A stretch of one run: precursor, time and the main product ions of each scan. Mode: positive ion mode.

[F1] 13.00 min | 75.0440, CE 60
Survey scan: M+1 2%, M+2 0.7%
74.9880=1
75.0442=100
75.0999=37

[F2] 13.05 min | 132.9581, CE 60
56.9424=6
59.9303=3
68.9822=48
72.9372=3
86.9928=100
91.0241=6
101.0085=7
105.0034=97
119.0191=36
123.0139=12

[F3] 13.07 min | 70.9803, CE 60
53.1006=6
56.9650=100
60.3650=6
67.1948=7
69.0701=7
70.9805=44

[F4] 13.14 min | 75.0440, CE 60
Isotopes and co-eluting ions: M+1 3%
74.9881=1
75.0442=100
75.0998=14

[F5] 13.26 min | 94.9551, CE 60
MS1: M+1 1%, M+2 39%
62.9291=100
67.0543=5

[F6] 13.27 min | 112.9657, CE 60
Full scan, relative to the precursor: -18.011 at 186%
62.9292=100
67.0544=6
70.0288=2
80.9397=5
85.0649=3
98.9501=5
112.9659=10

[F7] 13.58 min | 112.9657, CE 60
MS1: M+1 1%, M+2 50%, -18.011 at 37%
62.9292=100
67.0543=6
70.0289=3
71.0493=2
80.9396=5
95.0131=2
96.0080=3
98.9502=6
112.9660=15

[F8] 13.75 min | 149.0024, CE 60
56.9650=26
62.9292=26
78.9971=13
84.9598=100
88.9524=7
97.0077=42
102.9703=18
111.0234=23
121.9663=23
125.0027=14

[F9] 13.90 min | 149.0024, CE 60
54.9471=8
56.9650=25
62.9291=37
78.9971=20
84.9598=100
97.0077=60
102.9703=22
111.0234=28
121.9662=34
125.0026=21

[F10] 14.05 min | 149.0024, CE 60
56.9650=28
62.9291=30
78.9971=21
84.9598=100
88.9525=9
97.0077=62
102.9702=22
111.0234=35
121.9662=30
125.0026=21

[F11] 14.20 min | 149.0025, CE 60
56.9650=25
62.9291=39
65.0386=11
78.9971=21
84.9598=100
97.0077=65
102.9702=18
111.0233=32
121.9662=37
125.0027=24

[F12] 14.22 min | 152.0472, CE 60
56.9422=8
57.9428=12
58.0653=100
59.0731=57
72.9370=11
73.9375=7
90.9476=6
91.9480=8
107.9600=38
152.0473=83

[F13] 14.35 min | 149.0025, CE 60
56.9650=24
62.9291=38
65.0387=8
78.9971=20
84.9598=100
97.0077=61
102.9703=19
111.0234=35
121.9663=39
125.0026=24

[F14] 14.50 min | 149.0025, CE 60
56.9650=26
62.9292=48
65.0386=9
78.9971=23
84.9598=100
97.0077=75
102.9703=21
111.0234=36
121.9663=43
125.0026=25

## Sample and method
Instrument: Thermo Q Exactive Orbitrap
Preparation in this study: Freeze-dried fruit extracted with cold ethanol:water (4:1), sonicated, centrifuged. UPLC BEH C18, water/methanol with 0.1% formic acid gradient, Q Exactive Orbitrap positive mode, Compound Discoverer processing.
Sample: run type: standard; method: positive mode, data-dependent top5 MS2; material: cytokinin standard mix; chromatography: Reversed phase; ACQUITY UPLC BEH C18 (100 x 2.1mm,1.7um)
Title: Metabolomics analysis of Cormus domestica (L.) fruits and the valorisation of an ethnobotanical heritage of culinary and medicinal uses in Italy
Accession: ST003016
